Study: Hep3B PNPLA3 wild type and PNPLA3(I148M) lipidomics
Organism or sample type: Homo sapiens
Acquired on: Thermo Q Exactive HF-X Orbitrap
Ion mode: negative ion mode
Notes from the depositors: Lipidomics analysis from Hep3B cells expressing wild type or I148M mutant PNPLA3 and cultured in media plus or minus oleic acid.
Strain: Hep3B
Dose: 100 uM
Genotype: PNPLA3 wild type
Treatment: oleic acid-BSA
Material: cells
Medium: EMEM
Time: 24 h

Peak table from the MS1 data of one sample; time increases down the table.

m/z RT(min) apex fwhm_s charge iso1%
702.5451 15.21 1.8e5 9 1 41
582.8806 15.21 8.3e4 11 - -
970.7205 15.21 5.4e4 5 - -
212.8815 15.21 4.2e4 15 - -
650.8686 15.21 4.2e4 4 - -
1085.7166 15.21 3.9e4 5 - -
286.0269 15.21 3.8e4 15 - -
864.5744 15.22 8.2e4 9 - -
910.6550 15.22 7.4e4 33 - -
588.8981 15.22 4.9e4 15 - -
513.4513 15.22 4.8e4 14 - -
239.1287 15.22 3.9e4 7 - -
1381.8565 15.22 3.8e4 4 - -
596.5629 15.24 2.3e5 6 1 43
777.5319 15.24 7.3e4 10 - -
836.6099 15.24 4.4e4 5 - -
700.6110 15.24 4.0e4 6 - -
1068.6877 15.25 2.1e5 7 1 78
1208.7888 15.25 7.1e4 7 1 82
760.5780 15.27 8.6e4 14 - -
1187.7505 15.27 7.7e4 10 1 68
796.5510 15.27 4.0e4 8 - -
824.6634 15.28 1.8e5 6 1 49
938.6558 15.28 1.3e5 7 1 62
664.5505 15.28 7.2e4 6 - -
715.6136 15.28 5.4e4 21 - -
1192.7950 15.28 5.4e4 4 1 65
768.5977 15.28 5.0e4 5 - -
862.6380 15.28 3.8e4 4 - -
1032.7215 15.30 2.4e5 7 1 52
869.6784 15.31 1.5e5 20 - -
1466.9081 15.33 4.1e4 7 1 96
821.6121 15.36 6.3e4 28 - -
763.6048 15.38 1.0e5 41 - -
872.6374 15.38 9.1e4 22 1 62
737.5815 15.38 6.1e4 28 - -
886.6387 15.39 5.1e4 22 - -
936.6710 15.39 3.5e4 21 1 73
990.7105 15.42 3.1e5 6 1 59
846.5644 15.42 9.1e4 7 1 49
1246.7654 15.42 5.7e4 7 1 79
944.7046 15.42 5.4e4 7 - -
847.6269 15.44 2.0e5 29 - -
820.6075 15.44 1.1e5 31 - -
1058.6977 15.44 4.7e4 6 1 70
650.5176 15.44 3.9e4 13 - -
1263.8308 15.45 2.9e5 6 1 65
681.5794 15.45 2.5e5 7 1 43
808.5874 15.45 2.3e5 7 1 54
654.5604 15.45 2.2e5 8 - -
618.5832 15.45 1.1e5 7 1 41
840.6583 15.45 6.9e4 7 1 60
860.5904 15.45 5.7e4 24 1 35
1437.8455 15.47 9.0e4 7 1 89
656.5618 15.47 8.2e4 12 1 41
678.6044 15.48 1.8e5 7 1 40
1182.7735 15.48 1.4e5 8 1 64
790.5977 15.48 6.0e4 19 - -
275.0765 15.48 4.9e4 21 - -
224.8800 15.48 4.7e4 20 - -
221.8786 15.48 4.7e4 25 - -
958.6284 15.48 4.1e4 7 - -
622.5784 15.50 2.7e5 6 1 40
690.5663 15.50 2.3e5 7 1 44
271.0161 15.50 2.3e5 26 1 7
848.6238 15.50 9.4e4 19 1 56
730.5767 15.50 7.6e4 9 1 43
314.1123 15.50 4.2e4 23 - -
868.6055 15.50 4.2e4 10 - -
241.9961 15.52 7.5e4 32 - -
720.5898 15.52 4.5e4 21 - -
242.9945 15.52 3.7e4 15 - -
1044.8572 15.52 3.5e4 23 - -
655.5636 15.53 1.5e5 9 - -
628.5443 15.53 1.3e5 6 1 46
1401.8840 15.53 4.8e4 6 1 79
822.6034 15.55 1.7e5 10 1 51
218.8776 15.55 4.6e4 27 - -
1425.8852 15.55 4.5e4 6 1 103
752.5507 15.55 3.7e4 6 - -
300.0966 15.56 1.3e5 29 - -
219.8783 15.58 8.0e4 35 - -
227.9817 15.58 4.1e4 23 - -
945.6444 15.58 3.7e4 7 - -
1192.7936 15.59 1.4e5 7 1 65
430.0692 15.59 4.7e4 39 - -
1154.7778 15.61 6.3e4 5 - -
940.6060 15.61 6.0e4 5 - -
703.5898 15.61 5.8e4 13 - -
769.6235 15.62 2.9e5 8 1 53
1016.7253 15.62 2.7e5 5 1 59
892.6442 15.62 2.4e5 22 1 55
816.6125 15.62 1.2e5 26 - -
690.2700 15.62 6.2e4 5 - -
810.6013 15.64 1.0e5 6 - -
866.6287 15.64 9.5e4 13 - -
776.6413 15.64 9.3e4 7 - -
871.6649 15.64 7.4e4 5 - -
1163.7514 15.64 4.8e4 6 - -
649.5138 15.65 1.1e5 68 - -
678.5489 15.65 6.9e4 65 - -
302.8305 15.65 6.4e4 21 - -
1667.3477 15.65 5.4e4 3 - -
579.5727 15.65 4.6e4 10 - -
808.6674 15.67 2.7e5 6 1 58
764.6037 15.67 2.2e5 9 1 60
696.6150 15.67 1.7e5 9 1 54
694.6552 15.67 1.7e5 9 - -
592.5680 15.67 1.2e5 5 - -
652.5892 15.67 9.6e4 4 1 67
1039.6442 15.67 9.4e4 15 - -
1197.6121 15.67 8.4e4 11 - -
743.6346 15.67 5.8e4 6 - -
207.0883 15.67 5.8e4 48 - -
281.2489 15.67 4.4e4 8 - -
1061.6376 15.68 2.8e5 19 1 62
971.6568 15.68 1.7e5 13 1 54
731.6216 15.68 1.4e5 36 1 32
1056.6252 15.68 1.0e5 17 - -
915.6335 15.68 8.9e4 21 1 70
762.6419 15.68 8.9e4 10 - -
1806.3268 15.68 8.7e4 11 1 85
236.1051 15.68 7.2e4 25 - -
990.6474 15.68 7.0e4 7 - -
699.4970 15.68 5.8e4 30 - -
771.5750 15.68 4.9e4 7 - -
857.7516 15.70 2.1e5 12 - -
727.6486 15.70 1.1e5 19 - -
1029.8725 15.70 1.1e5 14 - -
909.6894 15.70 1.1e5 18 - -
610.5611 15.70 1.0e5 19 - -
1009.6244 15.70 8.4e4 15 - -
455.4106 15.70 6.5e4 26 - -
629.4431 15.70 6.4e4 52 - -
440.4190 15.70 5.4e4 11 - -
530.3099 15.70 5.0e4 10 - -
1077.6108 15.70 4.7e4 21 - -
893.6958 15.70 4.6e4 11 - -
777.5477 15.70 4.2e4 26 - -
847.6484 15.71 2.6e5 12 1 64
709.6466 15.71 2.5e5 25 - -
693.6521 15.71 2.4e5 11 - -
769.5717 15.71 2.1e5 36 - -
1129.6249 15.71 1.3e5 21 1 57
1738.3375 15.71 1.1e5 12 1 136
796.5874 15.71 1.1e5 11 - -
858.1582 15.71 1.1e5 7 - -
829.5915 15.71 8.9e4 17 - -
214.4187 15.71 8.5e4 15 - -
850.4035 15.71 8.5e4 5 - -
344.9791 15.71 7.8e4 213 - -
1076.8870 15.71 7.5e4 6 - -
1020.7210 15.71 6.3e4 7 - -
1107.6321 15.71 6.2e4 12 - -
795.5892 15.71 6.1e4 46 - -
842.6319 15.71 6.0e4 14 - -
214.6750 15.71 4.4e4 16 - -
299.2592 15.71 4.1e4 9 - -
230.9860 15.71 3.8e4 68 - -
987.6338 15.73 3.5e5 17 1 60
777.6352 15.73 2.6e5 30 1 55
792.6136 15.73 2.0e5 20 - -
701.5847 15.73 2.0e5 26 1 43
761.6388 15.73 1.7e5 10 - -
214.4769 15.73 1.3e5 9 - -
581.5269 15.73 1.0e5 37 - -
858.2103 15.73 9.0e4 10 - -
214.4248 15.73 6.8e4 19 - -
462.3225 15.73 6.2e4 19 - -
556.5011 15.73 5.9e4 22 - -
773.6329 15.73 5.4e4 10 - -
474.2859 15.73 5.2e4 8 - -
485.4199 15.73 5.1e4 26 - -
800.6553 15.73 4.8e4 12 - -
295.2278 15.73 4.7e4 7 - -
677.5450 15.74 2.0e5 56 - -
1055.6207 15.74 1.9e5 15 - -
941.6379 15.74 1.7e5 14 - -
811.5819 15.74 1.4e5 35 1 57
858.1387 15.74 1.3e5 11 1 55
841.6263 15.74 6.8e4 16 - -
910.6939 15.74 6.4e4 14 - -
1051.8261 15.74 6.2e4 8 - -
239.0923 15.74 5.9e4 22 - -
977.6776 15.74 5.1e4 17 - -
1095.8539 15.76 2.9e5 31 1 71
874.6682 15.76 1.8e5 14 1 72
943.7120 15.76 1.0e5 16 1 62
483.4420 15.76 8.8e4 23 - -
482.3360 15.76 6.6e4 21 - -
581.1378 15.76 6.2e4 7 - -
269.2123 15.76 5.9e4 6 - -
214.6699 15.76 5.3e4 12 - -
513.4514 15.76 5.2e4 21 - -
243.1600 15.76 4.1e4 7 - -
1123.6081 15.77 1.3e5 19 1 63
928.6726 15.77 1.2e5 13 - -
1673.3609 15.77 1.1e5 10 - -
983.8410 15.77 9.0e4 9 1 96
857.1964 15.77 7.5e4 12 - -
1585.2631 15.77 6.3e4 11 1 81
846.6720 15.77 4.0e4 7 - -
297.2434 15.77 3.9e4 21 - -
710.6507 15.79 1.4e5 20 1 30
942.6444 15.79 1.2e5 17 1 55
1007.8981 15.79 8.8e4 16 - -
908.5626 15.79 8.7e4 9 - -
1611.2774 15.79 8.0e4 7 1 106
1075.8856 15.79 7.6e4 11 - -
685.5889 15.79 3.9e4 7 - -
840.5738 15.80 2.8e5 9 1 69
481.3325 15.80 1.5e5 20 - -
743.5957 15.80 1.3e5 18 1 48
214.4746 15.80 1.1e5 35 - -
865.0414 15.80 1.0e5 8 - -
858.1199 15.80 9.4e4 14 - -
778.5612 15.80 8.8e4 39 1 50
989.6388 15.80 8.4e4 14 - -
928.5617 15.80 7.9e4 10 - -
218.8775 15.80 4.0e4 5 - -
760.5988 15.82 1.8e5 5 - -
473.2826 15.82 1.3e5 21 - -
738.5871 15.82 1.1e5 7 - -
1468.8581 15.82 7.0e4 5 - -
1010.6336 15.82 6.9e4 16 - -
870.6675 15.82 6.5e4 4 - -
748.6191 15.82 6.0e4 25 - -
297.1622 15.82 5.9e4 25 - -
530.3102 15.82 4.0e4 8 - -
552.5445 15.82 3.9e4 30 - -
618.5825 15.83 2.4e5 5 1 51
681.5789 15.83 1.6e5 5 1 56
934.5784 15.83 1.2e5 8 1 56
670.6002 15.83 9.8e4 4 - -
1191.5943 15.83 7.9e4 17 1 62
1040.6452 15.83 5.4e4 16 - -
757.6468 15.83 5.2e4 23 - -
645.6015 15.83 5.1e4 4 - -
645.1511 15.83 3.7e4 7 - -
277.1444 15.83 3.6e4 10 - -
896.6443 15.84 3.4e5 6 1 50
746.5714 15.84 1.9e5 8 1 65
654.5601 15.84 1.7e5 6 1 55
691.5678 15.84 1.6e5 7 1 57
1234.7652 15.84 1.5e5 5 1 63
1409.8877 15.84 9.6e4 7 1 72
782.6522 15.84 8.8e4 5 - -
367.2643 15.84 8.6e4 8 - -
294.1794 15.84 7.2e4 23 - -
1057.6292 15.84 5.7e4 13 - -
1198.6179 15.84 3.9e4 14 - -
818.6295 15.86 1.3e5 14 1 45
859.6321 15.86 1.1e5 22 - -
1198.8053 15.86 8.8e4 5 1 77
678.6043 15.88 6.1e4 8 - -
825.6224 15.89 2.0e5 12 1 37
1222.8045 15.89 1.7e5 5 1 50
1163.7508 15.89 6.5e4 22 - -
771.5768 15.89 4.5e4 28 - -
239.1287 15.89 4.3e4 33 - -
893.6068 15.89 3.8e4 6 - -
1265.6024 15.89 3.7e4 5 - -
230.9859 15.89 3.6e4 21 - -
869.6465 15.91 9.3e4 13 - -
285.2072 15.91 4.4e4 39 - -
916.6018 15.92 1.2e5 7 1 68
996.6129 15.92 3.7e4 13 - -
928.6263 15.93 1.2e5 22 1 67
742.5741 15.93 4.2e4 12 - -
856.6073 15.93 3.6e4 10 - -
952.6809 15.93 3.5e4 7 - -
1644.3342 15.95 6.3e4 6 1 77
1075.8843 15.95 5.8e4 21 - -
810.5286 15.95 5.1e4 36 - -
593.5882 15.95 3.9e4 44 - -
772.6408 15.97 1.8e5 14 1 36
954.6421 15.97 1.1e5 18 1 59
874.6296 15.98 1.7e5 6 1 61
868.6443 15.98 1.4e5 22 - -
961.6194 15.98 8.7e4 16 1 56
1103.6099 15.98 6.7e4 15 1 55
816.5740 15.98 5.9e4 26 - -
699.4967 15.98 5.5e4 26 - -
918.6210 15.98 5.2e4 13 - -
267.0099 15.98 4.1e4 43 - -
967.6354 16.00 2.5e5 17 1 55
894.6600 16.00 1.3e5 22 1 61
951.6754 16.00 5.1e4 14 - -
743.6340 16.00 3.8e4 46 - -
708.5773 16.01 1.1e5 8 1 44
640.5887 16.01 1.1e5 5 1 42
1035.6230 16.01 1.0e5 16 1 65
863.6472 16.01 6.3e4 21 - -
1029.6060 16.01 6.1e4 15 - -
778.6168 16.02 2.3e5 6 1 65
710.6277 16.02 1.9e5 5 1 53
821.6317 16.02 7.0e4 12 - -
244.9853 16.04 1.4e5 523 - -
818.5913 16.04 1.0e5 14 1 65
1237.8139 16.04 4.4e4 6 - -
786.6022 16.05 9.0e4 8 - -
760.6087 16.07 2.5e5 5 1 50
1451.8606 16.08 3.5e5 6 1 88
692.6198 16.08 2.5e5 6 1 52
1337.8660 16.08 1.5e5 6 1 88
936.6714 16.08 1.1e5 22 - -
1004.7254 16.08 1.0e5 6 1 61
1189.7662 16.08 6.2e4 13 - -
1519.8462 16.08 5.9e4 5 1 78
836.6282 16.08 5.6e4 19 - -
1373.8418 16.08 4.5e4 5 1 91
373.0498 16.08 4.2e4 37 - -
713.5376 16.08 3.6e4 49 - -
834.6224 16.10 2.9e5 24 - -
695.5953 16.10 2.2e5 5 1 46
632.5985 16.10 1.9e5 6 1 47
668.5763 16.10 1.5e5 7 1 60
787.6054 16.10 5.2e4 10 - -
595.3251 16.10 4.0e4 20 - -
1539.3500 16.10 3.9e4 4 - -
912.6702 16.12 9.8e4 35 - -
792.5828 16.12 8.8e4 6 1 59
725.6062 16.12 3.7e4 5 - -
662.6095 16.13 2.2e5 5 1 45
890.5893 16.13 1.8e5 6 1 62
922.6609 16.13 9.1e4 6 1 57
359.0710 16.13 5.0e4 32 - -
720.5874 16.13 3.8e4 12 - -
835.6266 16.14 1.5e5 21 - -
1264.7758 16.14 1.5e5 6 1 66
1150.7823 16.14 9.8e4 6 1 76
698.5855 16.14 6.7e4 5 - -
958.5777 16.14 5.8e4 5 1 64
848.6527 16.14 3.9e4 25 - -
1332.7624 16.14 3.6e4 5 - -
1055.7320 16.14 3.5e4 9 1 71
657.4746 16.16 8.8e4 46 1 40
221.8785 16.16 5.1e4 41 - -
660.5941 16.16 4.9e4 6 - -
241.9961 16.17 8.7e4 17 - -
937.6749 16.17 6.9e4 20 1 37
1206.8100 16.19 2.2e5 6 1 70
764.6031 16.19 1.7e5 8 1 45
752.6027 16.19 9.1e4 5 - -
696.6157 16.19 7.8e4 5 - -
778.6396 16.19 7.1e4 19 1 34
715.6132 16.19 6.9e4 14 1 35
684.6154 16.19 4.0e4 7 - -
704.5843 16.20 3.9e4 5 - -
636.5945 16.20 3.5e4 8 - -
314.1122 16.25 4.2e4 33 - -
242.9944 16.25 3.8e4 23 - -
704.6207 16.28 3.3e5 6 1 45
868.6892 16.28 9.0e4 5 1 60
642.5600 16.28 4.9e4 10 1 49
928.6787 16.28 4.6e4 11 - -
772.6087 16.29 2.5e5 4 1 39
750.5858 16.29 5.8e4 5 1 44
275.0764 16.29 4.5e4 32 - -
861.6948 16.31 1.0e5 13 - -
831.6002 16.31 9.4e4 26 - -
669.5800 16.31 4.9e4 8 1 48
995.6599 16.31 4.6e4 17 - -
326.1876 16.31 4.5e4 41 - -
857.5790 16.31 3.9e4 15 - -
606.5838 16.31 3.5e4 9 - -
710.6268 16.32 4.0e4 5 - -
297.0592 16.32 3.5e4 27 - -
1102.7240 16.34 6.0e4 7 1 54
988.7303 16.34 4.9e4 7 1 71
799.6664 16.34 4.0e4 11 - -
747.6166 16.35 1.5e5 17 1 24
1051.8279 16.35 9.1e4 6 1 69
666.6042 16.35 5.3e4 7 - -
850.6336 16.37 1.5e5 8 1 57
734.5929 16.37 4.2e4 6 - -
1017.8380 16.37 3.9e4 28 1 58
857.7734 16.37 3.5e4 6 - -
812.6191 16.40 2.0e5 9 - -
983.8411 16.40 1.2e5 8 1 83
1221.8208 16.40 1.1e5 6 1 73
1175.8172 16.40 4.4e4 4 1 71
248.8888 16.40 4.2e4 31 - -
1134.7867 16.42 1.8e5 6 1 76
583.5305 16.42 7.5e4 13 - -
1264.7531 16.42 4.8e4 5 - -
667.5520 16.42 3.8e4 9 - -
831.6081 16.43 1.6e5 5 - -
1316.7681 16.43 1.5e5 5 1 81
499.4355 16.43 1.4e5 10 1 43
1170.7664 16.43 1.2e5 6 1 56
1384.7564 16.43 7.0e4 5 1 63
1197.7854 16.43 6.6e4 5 - -
249.0346 16.43 4.9e4 14 - -
1310.7491 16.43 4.4e4 5 - -
693.5693 16.45 1.4e5 5 1 54
737.5770 16.45 1.3e5 7 1 50
481.3324 16.45 1.2e5 8 1 37
555.4987 16.45 1.2e5 8 1 54
368.9615 16.45 9.6e4 15 - -
